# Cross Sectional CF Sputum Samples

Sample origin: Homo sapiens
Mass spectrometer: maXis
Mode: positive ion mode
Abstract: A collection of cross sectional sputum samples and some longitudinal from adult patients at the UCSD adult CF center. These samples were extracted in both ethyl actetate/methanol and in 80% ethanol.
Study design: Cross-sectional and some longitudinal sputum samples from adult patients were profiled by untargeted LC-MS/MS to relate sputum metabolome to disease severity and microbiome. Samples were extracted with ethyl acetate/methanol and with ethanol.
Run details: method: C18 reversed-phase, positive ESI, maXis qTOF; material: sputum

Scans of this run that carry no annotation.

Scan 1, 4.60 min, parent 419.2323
118.0648|10.0%  119.0521|12.8%  129.0766|11.3%  132.9547|11.5%  148.0451|11.3%  188.9407|10.0%  196.0769|12.5%  219.1549|10.5%  245.0735|11.7%  246.0511|10.9%  255.1050|9.8%  262.2321|11.3%  269.1408|12.5%  333.1615|13.2%  341.1337|13.0%  346.3676|10.3%  394.8153|13.4%  419.2293|100.0%

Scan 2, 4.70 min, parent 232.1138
99.0032|15.0%  105.0363|27.3%  118.0346|13.7%  128.0418|13.5%  130.0340|15.6%  131.0199|13.7%  135.0170|25.0%  145.0652|12.8%  146.0630|16.0%  147.0717|15.0%  160.0490|67.5%  188.0477|100.0%  188.0848|16.9%  189.0499|14.1%  203.0697|48.7%  204.0702|13.5%  224.1335|17.1%  232.1146|12.6%

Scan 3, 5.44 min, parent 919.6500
104.0727|9.3%  339.2775|5.4%  420.2847|3.0%  438.2892|14.9%  462.2881|4.0%  480.3388|100.0%  481.3400|26.6%  482.3529|34.5%  483.3573|11.4%  484.3612|4.6%  502.3181|6.9%  503.3366|3.3%  504.3426|5.2%  522.3504|3.8%  544.3328|4.3%

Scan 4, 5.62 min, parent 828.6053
104.0721|9.8%  184.0499|56.4%  186.0547|4.0%  469.2661|8.9%  470.2628|9.8%  471.2752|18.5%  472.2820|9.1%  504.3247|6.0%  512.2972|5.7%  528.3365|39.6%  529.3419|6.8%  530.3515|100.0%  531.2590|7.6%  531.3541|17.3%  532.3527|6.0%  533.3571|4.4%  534.2979|4.4%  535.2964|4.3%

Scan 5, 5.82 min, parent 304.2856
78.0036|6.8%  79.1017|6.7%  80.0105|23.2%  80.0313|15.3%  81.0111|5.3%  91.0198|10.8%  109.0439|10.2%  110.0429|8.6%  112.9848|11.5%  113.0271|10.0%  154.9164|10.0%  170.8917|5.6%  193.9447|12.1%  234.9617|8.5%  242.0758|10.5%  251.2932|8.3%  264.1416|4.7%  304.2866|100.0%

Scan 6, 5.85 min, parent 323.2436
85.0228|23.1%  91.0225|27.6%  93.0543|22.1%  95.0487|22.1%  97.0286|39.6%  97.0638|24.1%  99.0349|35.9%  107.0529|39.0%  111.0465|47.2%  135.0857|30.3%  139.0813|21.7%  149.1045|49.3%  180.0219|22.1%  181.1368|22.4%  184.1874|36.2%  186.1999|100.0%  190.9055|25.9%  248.2260|24.5%

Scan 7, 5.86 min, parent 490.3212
53.9857|12.5%  100.0169|11.9%  120.9354|19.0%  135.0495|11.5%  145.9681|10.5%  176.9692|89.2%  194.9817|12.2%  203.1244|11.3%  219.1758|10.5%  226.2304|15.2%  227.2380|13.3%  244.2429|21.1%  365.2863|16.7%  427.2434|16.6%  445.2603|100.0%  446.2646|32.2%  447.2681|39.5%  472.4036|12.2%

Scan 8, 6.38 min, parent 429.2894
95.0523|11.8%  120.0522|9.3%  153.0461|11.9%  162.0674|9.5%  163.0865|10.3%  169.0409|10.0%  200.9651|11.3%  217.1786|10.1%  233.2095|10.1%  317.1210|10.3%  322.3359|10.1%  350.1742|9.3%  357.0866|10.6%  382.3150|9.3%  426.2802|14.2%  427.2295|12.4%  427.2924|13.0%  429.2904|100.0%

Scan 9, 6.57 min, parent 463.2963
109.0270|7.6%  111.0485|7.2%  182.0360|10.6%  242.2636|20.8%  273.1051|6.9%  294.2993|9.5%  333.1570|9.5%  335.1968|7.2%  345.1515|8.6%  351.1668|16.1%  351.2725|8.3%  352.1661|10.5%  353.1666|7.6%  357.7443|10.3%  413.0576|7.0%  427.3075|6.8%  461.3191|21.3%  463.2932|100.0%

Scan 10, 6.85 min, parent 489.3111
79.0167|15.4%  86.0600|17.1%  127.9898|16.9%  135.0561|15.6%  183.0808|29.0%  206.8873|16.1%  207.0503|15.6%  219.1544|15.4%  242.2325|15.1%  251.0268|16.6%  265.0551|22.3%  298.2317|20.3%  377.1818|59.8%  378.1856|21.1%  431.2281|15.1%  486.3836|14.9%  487.4157|16.1%  489.3120|100.0%

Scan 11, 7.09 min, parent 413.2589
48.0415|4.7%  105.0363|5.1%  107.0163|5.5%  109.0657|4.7%  131.0928|5.3%  158.1653|5.2%  170.9844|5.0%  188.9917|31.4%  189.0419|4.9%  189.0966|5.3%  189.8136|5.4%  207.0051|4.5%  255.0480|4.6%  260.8721|4.5%  301.1270|100.0%  302.1340|21.0%  410.4037|4.5%  413.2556|94.4%

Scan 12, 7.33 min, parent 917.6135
259.1561|13.5%  415.1656|84.3%  416.1703|24.6%  469.3538|22.5%  471.2302|65.8%  472.2368|13.0%  527.2917|100.0%  528.2963|24.8%  563.2276|16.6%  581.2324|39.4%  583.3595|14.5%  619.2856|26.9%  637.2959|41.1%  638.3143|24.2%  675.3517|21.6%  676.3453|19.1%  693.3569|21.2%  731.4161|18.5%

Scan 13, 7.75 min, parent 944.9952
108.0060|46.2%  120.0500|45.4%  175.0071|43.9%  319.1492|41.5%  338.2757|46.2%  455.2246|48.5%  494.9944|43.9%  510.9684|49.2%  590.9068|43.1%  670.9031|38.5%  777.2540|40.0%  779.7055|38.5%  833.5887|51.5%  844.0037|40.8%  879.8477|40.0%  886.1979|39.2%  895.6440|49.2%  945.0046|100.0%
